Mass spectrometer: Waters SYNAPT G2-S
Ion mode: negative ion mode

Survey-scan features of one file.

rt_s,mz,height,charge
200,399.129,4.4e2,-
200,282.135,4.4e2,-
200,306.139,4.1e2,-
200,336.148,4.1e2,-
200,395.133,4.0e2,-
200,287.186,3.8e2,-
200,364.995,3.5e2,-
200,346.135,3.3e2,-
200,559.037,3.3e2,-
200,479.080,3.3e2,-
201,322.095,4.0e3,-
201,419.096,3.9e3,-
201,477.100,2.7e3,1
201,223.108,2.2e3,-
201,419.226,7.8e2,-
201,425.179,6.2e2,-
201,429.209,5.0e2,-
201,301.072,3.9e2,-
201,382.188,3.1e2,-
201,277.002,3.1e2,-
202,237.040,4.0e3,1
202,356.988,3.2e3,-
202,497.068,2.9e3,1
202,557.129,2.3e3,-
202,240.978,1.1e3,-
202,383.131,1.1e3,-
202,115.004,9.4e2,-
202,336.965,8.9e2,-
202,336.857,4.0e2,-
202,164.072,3.9e2,-
202,246.016,3.2e2,-
203,597.120,4.1e3,1
203,461.106,3.9e3,1
203,461.070,3.7e3,1
203,277.128,3.2e3,-
203,248.092,1.8e3,-
203,505.168,1.5e3,-
203,388.177,1.2e3,-
203,301.143,1.2e3,-
203,613.094,9.0e2,-
203,625.133,5.5e2,1
203,259.027,5.4e2,-
203,380.926,4.9e2,-
204,435.150,4.1e3,-
204,326.030,3.8e3,-
204,502.014,3.1e3,1
204,381.011,2.8e3,-
204,113.024,2.3e3,-
204,331.139,1.5e3,-
204,350.003,1.5e3,-
204,201.113,1.1e3,-
204,345.153,1.0e3,-
204,270.060,8.9e2,-
204,310.074,7.8e2,-
204,274.068,6.6e2,-
204,373.148,5.0e2,-
204,439.963,4.8e2,-
204,232.883,4.3e2,-
204,232.976,3.3e2,-
204,467.116,3.2e2,-
204,369.118,3.1e2,-
204,215.002,3.1e2,-
205,459.088,1.8e3,-
205,377.195,1.5e3,1
205,337.997,1.1e3,-
205,197.082,8.6e2,-
205,497.130,8.5e2,-
205,505.131,8.4e2,-
205,237.112,8.2e2,-
205,604.236,6.7e2,-
205,378.081,4.6e2,-
205,449.199,4.0e2,-
205,301.002,3.7e2,-
206,347.170,4.2e3,1
206,218.049,1.9e3,1
206,185.082,1.5e3,-
206,435.220,1.4e3,1
206,219.069,1.0e3,-
206,137.097,6.7e2,-
206,441.174,6.4e2,-
206,132.048,4.8e2,-
206,519.113,4.1e2,-
206,533.187,4.0e2,-
206,350.996,3.0e2,-
207,216.909,3.4e3,-
207,247.155,2.6e3,1
207,577.116,1.3e3,1
207,330.841,1.1e3,-
207,388.012,1.1e3,-
207,628.235,9.7e2,-
207,317.196,5.8e2,-
207,389.180,5.7e2,-
207,353.179,3.8e2,-
207,559.130,3.6e2,-
207,254.856,3.6e2,-
207,275.021,3.5e2,-
207,152.917,3.2e2,-
208,405.210,2.2e3,1
208,186.113,1.4e3,-
208,244.082,1.3e3,-
